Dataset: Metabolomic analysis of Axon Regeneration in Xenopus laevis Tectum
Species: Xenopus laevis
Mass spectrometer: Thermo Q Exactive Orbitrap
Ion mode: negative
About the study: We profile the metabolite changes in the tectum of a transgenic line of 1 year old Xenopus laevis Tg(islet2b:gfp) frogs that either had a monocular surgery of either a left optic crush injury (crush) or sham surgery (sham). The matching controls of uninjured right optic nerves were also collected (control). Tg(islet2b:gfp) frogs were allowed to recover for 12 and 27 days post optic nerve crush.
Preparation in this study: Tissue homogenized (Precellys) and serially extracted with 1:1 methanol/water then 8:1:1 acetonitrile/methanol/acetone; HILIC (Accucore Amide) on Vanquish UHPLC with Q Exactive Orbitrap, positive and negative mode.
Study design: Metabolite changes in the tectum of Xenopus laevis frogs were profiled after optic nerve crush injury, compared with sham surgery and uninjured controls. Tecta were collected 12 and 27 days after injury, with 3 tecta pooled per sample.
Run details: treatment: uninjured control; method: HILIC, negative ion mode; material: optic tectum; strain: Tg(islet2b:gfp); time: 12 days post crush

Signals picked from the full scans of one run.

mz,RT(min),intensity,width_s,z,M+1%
137.891,4.95,1.2e5,4,-,-
265.851,4.95,1.1e5,4,-,-
258.819,4.95,8.9e4,5,-,-
131.915,4.95,8.8e4,22,-,-
140.985,4.95,7.7e4,6,-,-
179.841,4.95,7.6e4,5,-,-
180.892,4.95,7.6e4,21,-,-
232.109,4.95,6.1e4,4,-,-
160.918,4.95,5.5e4,13,-,-
145.930,4.95,5.3e4,22,-,-
279.867,4.95,4.8e4,8,-,-
211.831,4.95,4.2e4,5,-,-
173.926,4.95,3.9e4,22,-,-
164.839,4.95,3.4e4,10,-,-
126.979,4.95,3.3e4,4,-,-
181.081,4.95,2.8e4,23,-,-
140.912,4.95,2.2e4,20,-,-
297.869,4.95,2.2e4,14,-,-
72.992,4.95,1.2e4,8,-,-
158.081,4.95,1.2e4,9,-,-
182.889,4.97,1.6e4,20,-,-
159.066,4.97,1.3e4,8,-,-
325.185,4.98,1.3e4,10,-,-
94.989,5.00,3.6e4,18,-,-
101.940,5.00,2.7e4,19,-,-
114.989,5.00,2.4e4,19,-,-
108.901,5.00,2.4e4,13,-,-
165.894,5.00,2.1e4,18,-,-
238.093,5.00,1.5e4,22,-,-
170.833,5.00,1.5e4,16,-,-
164.897,5.00,9.7e3,9,-,-
789.417,5.02,2.9e4,7,-,-
92.927,5.04,1.2e5,30,-,-
197.812,5.04,7.7e4,15,-,-
107.023,5.04,2.8e4,19,-,-
860.892,5.04,2.2e4,14,-,-
187.926,5.04,2.1e4,19,-,-
103.014,5.04,2.0e4,7,-,-
233.918,5.04,2.0e4,19,-,-
167.868,5.04,1.8e4,10,-,-
127.014,5.04,1.5e4,9,-,-
138.979,5.05,1.4e4,10,-,-
173.084,5.09,1.3e5,8,1,14
177.897,5.09,3.6e4,19,-,-
195.805,5.09,2.7e4,5,-,-
197.734,5.09,1.7e4,14,-,-
171.860,5.14,2.0e5,20,-,-
309.988,5.14,9.2e4,10,-,-
163.897,5.14,9.0e4,7,-,-
138.889,5.14,7.9e4,13,-,-
195.806,5.14,6.8e4,7,-,-
133.923,5.14,6.7e4,9,-,-
118.923,5.14,5.4e4,21,-,-
156.056,5.14,5.1e4,3,-,-
169.835,5.14,4.8e4,8,-,-
170.863,5.14,4.6e4,12,-,-
236.096,5.14,4.1e4,12,-,-
192.051,5.14,3.7e4,23,-,-
172.860,5.14,3.6e4,14,-,-
197.814,5.14,3.5e4,8,-,-
117.935,5.14,3.4e4,12,-,-
118.926,5.14,3.3e4,18,-,-
174.956,5.16,1.9e5,7,-,-
114.016,5.16,1.6e5,12,-,-
117.928,5.16,1.2e5,14,-,-
164.102,5.16,1.1e5,4,-,-
197.803,5.16,1.0e5,7,-,-
158.938,5.16,7.2e4,9,-,-
113.925,5.16,6.5e4,16,-,-
91.490,5.16,5.6e4,10,-,-
114.933,5.16,5.2e4,15,-,-
119.034,5.16,5.1e4,17,-,-
152.883,5.16,5.0e4,17,-,-
162.842,5.16,5.0e4,15,-,-
111.019,5.16,4.9e4,6,-,-
90.518,5.16,4.7e4,8,-,-
164.927,5.16,4.3e4,19,-,-
130.050,5.16,4.2e4,13,-,-
126.935,5.16,4.0e4,16,-,-
187.097,5.16,3.7e4,4,-,-
297.959,5.16,3.7e4,8,-,-
117.918,5.16,3.5e4,18,-,-
295.737,5.16,3.1e4,5,-,-
87.713,5.16,3.0e4,20,-,-
178.977,5.16,2.9e4,9,-,-
161.071,5.16,2.9e4,16,-,-
175.061,5.16,2.8e4,8,-,-
159.066,5.16,2.5e4,9,-,-
142.981,5.16,2.4e4,12,-,-
195.906,5.16,1.7e4,9,-,-
91.009,5.18,1.1e5,7,-,-
150.886,5.18,3.9e4,23,-,-
287.085,5.18,1.5e4,9,-,-
91.008,5.19,2.3e5,6,-,-
91.026,5.19,2.1e5,6,-,-
90.980,5.19,2.0e5,6,-,-
90.987,5.19,1.8e5,5,-,-
91.014,5.19,1.6e5,4,-,-
144.977,5.19,5.8e4,19,-,-
128.017,5.19,3.4e4,9,-,-
